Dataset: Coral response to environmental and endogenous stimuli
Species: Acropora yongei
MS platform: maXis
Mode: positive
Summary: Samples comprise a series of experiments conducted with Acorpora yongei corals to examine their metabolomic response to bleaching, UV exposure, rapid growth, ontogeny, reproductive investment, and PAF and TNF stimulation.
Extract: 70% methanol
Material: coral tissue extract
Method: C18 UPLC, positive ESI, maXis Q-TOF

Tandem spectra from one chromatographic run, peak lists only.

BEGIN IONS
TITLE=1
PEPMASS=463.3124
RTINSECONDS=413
139.0753 141
141.0490 127
142.0625 149
155.0177 295
158.9288 132
174.0526 155
176.9951 141
179.1036 146
181.0210 194
187.0250 155
197.0073 189
243.1330 124
260.9467 166
262.9243 118
275.1252 149
294.3110 999
295.3700 127
301.1406 172
305.2505 166
312.3275 144
319.0754 152
378.2086 203
404.2661 144
406.2973 118
419.1744 121
420.1365 138
461.2741 301
461.3333 149
END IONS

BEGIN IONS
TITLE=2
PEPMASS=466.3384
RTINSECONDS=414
155.0104 76
294.3162 999
295.3191 267
296.3218 31
312.3264 279
313.3350 44
392.2923 94
448.3218 39
464.3022 63
466.3326 34
END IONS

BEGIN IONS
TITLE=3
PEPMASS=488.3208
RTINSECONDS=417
104.1108 45
117.0881 59
120.9632 128
122.0672 43
145.9961 100
164.0098 49
176.9919 503
177.0183 53
177.9975 101
195.0058 128
203.1100 57
234.1168 48
240.9195 45
255.0810 64
257.2278 45
311.1308 44
329.1324 46
354.8725 47
365.3011 154
396.2675 46
401.2630 45
427.2527 87
428.2680 63
432.3355 49
445.2690 999
445.3510 54
446.2797 270
447.2868 81
END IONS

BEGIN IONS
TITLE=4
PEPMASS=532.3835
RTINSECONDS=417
104.1059 573
146.9815 228
164.9921 118
225.0437 95
238.0307 131
238.1474 144
249.1938 103
250.1876 118
271.1163 105
287.1241 121
291.1104 97
291.1511 95
307.0790 110
312.9166 101
358.8727 114
399.2483 144
417.2660 131
419.1707 99
431.1694 99
435.2702 112
446.3301 114
448.2494 97
450.2488 99
463.2593 121
473.3029 999
474.3067 424
475.3038 144
477.7288 112
END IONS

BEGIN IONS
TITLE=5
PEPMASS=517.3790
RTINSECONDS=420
107.9691 114
131.0848 95
146.9791 90
197.0830 88
239.1375 92
244.9770 114
245.0393 101
252.2380 112
252.9085 95
288.9718 83
289.2120 72
334.8801 103
339.1804 77
353.2849 119
356.1485 79
361.2671 84
362.7817 81
370.8776 95
387.1925 92
405.1875 84
417.3028 73
418.3360 90
431.3266 90
436.8080 83
448.1990 118
462.2620 73
515.3052 110
517.3718 999
END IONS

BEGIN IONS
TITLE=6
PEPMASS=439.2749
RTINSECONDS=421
107.0843 166
135.0562 149
138.0586 134
149.0239 320
149.0928 169
151.0799 192
179.1036 137
221.1495 143
239.0725 184
263.0211 146
263.9968 157
265.1427 143
267.2862 154
313.0959 166
315.1225 207
316.1069 160
317.1788 233
327.1817 140
351.2138 999
352.2194 323
378.1562 134
385.2013 140
393.2264 149
396.2144 137
399.2678 146
401.2785 184
403.1225 151
437.2421 262
END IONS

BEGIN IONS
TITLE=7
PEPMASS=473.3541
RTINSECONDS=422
99.9875 615
175.0965 999
191.1491 487
207.0657 768
217.1222 973
219.0649 410
223.0685 871
242.9251 487
248.9266 500
252.9145 871
261.1846 551
272.1098 474
287.0665 423
290.9301 410
304.0938 615
305.9080 692
313.1381 576
334.9197 474
341.2135 474
344.8774 512
367.1268 692
369.1315 461
371.2835 525
386.1784 397
393.2304 627
413.2750 602
460.4147 423
471.2561 679
END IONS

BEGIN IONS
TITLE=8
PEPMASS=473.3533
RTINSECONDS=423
121.0991 681
129.0552 623
161.0910 579
187.1445 898
195.0954 999
219.0940 550
223.0740 970
235.0916 637
265.2103 681
272.1192 782
283.1478 536
286.1260 594
307.1514 608
315.1482 869
315.2188 579
320.8477 796
349.0360 796
361.2055 507
365.0585 579
369.2073 796
387.2892 753
393.2386 666
424.8606 695
433.3571 652
455.2097 623
455.2741 927
457.3402 739
471.3460 507
END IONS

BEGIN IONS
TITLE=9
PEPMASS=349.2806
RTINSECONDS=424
95.0835 101
97.0632 109
109.0649 93
109.0830 87
110.1060 109
113.0554 100
119.0867 98
123.0789 713
123.1297 92
124.0452 90
124.0799 139
134.1096 168
136.0860 101
137.0964 142
137.1327 104
139.1129 89
149.0977 196
151.1142 149
159.1171 92
173.0511 90
179.1432 999
180.1437 220
253.0792 117
275.2178 104
276.2091 114
293.2098 416
294.2149 149
349.2764 160
END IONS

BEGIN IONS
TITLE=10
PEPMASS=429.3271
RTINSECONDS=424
123.1204 628
158.9585 785
181.0827 685
197.0576 614
205.0118 941
225.1122 871
226.9464 400
233.0794 528
235.0371 542
235.1317 671
251.1232 842
255.1254 514
275.0593 442
287.1306 828
301.2098 457
305.1081 956
309.9942 557
327.1242 699
333.2066 585
336.3637 457
336.3965 885
345.1843 871
358.2206 785
370.8840 999
373.1996 899
373.2573 671
399.0333 799
427.2851 485
END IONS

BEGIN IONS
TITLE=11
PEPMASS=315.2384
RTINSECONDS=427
91.0509 366
105.0688 479
109.0640 236
116.0606 209
117.0695 383
119.0855 530
128.0645 205
130.0768 404
131.0856 999
132.0887 332
133.0985 301
135.0790 209
135.1391 202
141.0701 202
142.0787 222
143.0849 339
145.1013 356
156.9426 212
157.0672 205
157.1039 209
159.1150 322
165.0708 209
171.1159 513
173.1323 551
185.1351 243
208.1290 233
223.1387 284
225.1385 219
END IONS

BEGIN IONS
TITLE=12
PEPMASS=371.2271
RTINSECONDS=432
92.0692 147
93.0687 145
101.0571 147
109.0976 128
114.9210 131
129.0736 147
134.9407 142
135.0355 134
142.0745 145
148.1201 139
159.1172 173
163.0677 145
164.0833 136
169.1464 134
201.1294 153
211.1466 136
217.0885 170
240.8886 125
241.0029 153
245.1139 999
246.1210 237
258.0616 122
269.1112 170
312.2058 161
312.3219 122
314.1393 164
315.1617 131
324.3300 189
END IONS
